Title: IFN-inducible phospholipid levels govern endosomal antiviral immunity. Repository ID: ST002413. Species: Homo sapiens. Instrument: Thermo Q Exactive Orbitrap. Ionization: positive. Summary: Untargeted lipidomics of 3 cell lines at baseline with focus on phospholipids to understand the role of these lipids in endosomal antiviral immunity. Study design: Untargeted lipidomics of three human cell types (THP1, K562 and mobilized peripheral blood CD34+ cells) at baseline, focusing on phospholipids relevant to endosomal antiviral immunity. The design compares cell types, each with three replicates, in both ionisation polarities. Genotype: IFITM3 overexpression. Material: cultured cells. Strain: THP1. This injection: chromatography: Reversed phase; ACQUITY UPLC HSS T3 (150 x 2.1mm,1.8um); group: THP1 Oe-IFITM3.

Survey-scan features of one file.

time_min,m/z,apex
11.76,895.7134,6.5e4
11.76,130.1227,5.2e4
11.76,601.5186,3.7e4
11.76,843.6828,3.0e4
11.76,804.7424,2.2e4
11.76,976.8308,1.9e4
11.76,183.0781,1.8e4
11.76,779.7299,1.7e4
11.76,415.2110,1.4e4
11.76,225.1485,1.4e4
11.76,906.8452,1.4e4
11.76,1390.1761,1.1e4
11.76,159.1571,1.1e4
11.78,128.1071,2.0e5
11.78,199.1804,6.4e4
11.78,921.7295,4.9e4
11.78,682.6706,2.6e4
11.78,146.1175,2.1e4
11.78,766.7273,1.5e4
11.78,252.2432,1.4e4
11.78,159.0416,1.2e4
11.78,811.5597,1.1e4
11.78,180.1746,1.1e4
11.78,382.9489,9.4e3
11.78,967.8405,2.2e4
11.78,547.4032,1.9e4
11.78,150.1277,1.6e4
11.78,684.6482,1.4e4
11.78,141.1204,1.4e4
11.78,239.2481,1.1e4
11.78,186.1852,1.0e4
11.81,830.7579,2.9e4
11.81,537.4872,2.7e4
11.81,867.7399,2.7e4
11.81,563.5026,2.0e4
11.81,272.2582,9.5e3
11.81,145.1416,9.2e3
11.81,856.7749,3.6e4
11.81,183.1821,3.6e4
11.81,841.7236,2.4e4
11.81,211.2167,2.2e4
11.81,387.1799,2.1e4
11.81,883.7151,1.8e4
11.81,201.9755,1.1e4
11.84,914.8156,1.1e5
11.84,952.8293,8.5e4
11.84,908.8067,2.1e4
11.84,978.8473,1.4e4
11.84,780.7428,9.3e4
11.84,141.1442,6.5e4
11.84,213.1959,3.6e4
11.84,136.1121,3.2e4
11.84,882.7921,2.8e4
11.84,754.7273,2.1e4
11.84,696.6855,2.0e4
11.84,818.7576,1.6e4
11.84,697.6889,1.6e4
11.84,163.0753,1.2e4
11.84,155.1674,1.1e4
11.84,750.5578,1.1e4
11.84,128.1290,9.0e3
11.86,806.7581,7.3e4
11.86,946.8813,2.9e4
11.86,186.1681,1.6e4
11.86,844.7739,1.5e4
11.86,169.1336,1.2e4
11.86,134.1446,9.0e3
11.87,917.8293,2.5e5
11.87,577.5183,1.6e5
11.87,603.5338,1.3e5
11.87,897.7294,1.2e5
11.87,881.7556,1.0e5
11.87,923.7449,9.4e4
11.87,551.5027,4.9e4
11.87,872.7111,2.9e4
11.87,871.7134,2.6e4
11.87,136.0872,1.9e4
11.87,947.8395,1.8e4
11.87,205.0858,1.7e4
11.87,189.1385,1.1e4
11.89,943.8422,2.0e5
11.89,907.7710,1.0e5
11.89,832.7737,9.2e4
11.89,855.7394,3.1e4
11.89,141.1459,3.0e4
11.89,425.2868,2.9e4
11.89,969.8569,2.6e4
11.89,909.8115,2.2e4
11.89,946.8375,1.7e4
11.89,1028.9181,1.5e4
11.89,271.2355,1.4e4
11.89,242.2476,1.3e4
11.89,370.2948,1.3e4
11.89,829.7242,1.1e4
11.89,172.1605,1.1e4
11.89,271.0504,1.1e4
11.89,286.2375,1.0e4
11.90,858.7899,9.4e4
11.90,141.1279,4.3e4
11.90,820.7742,3.8e4
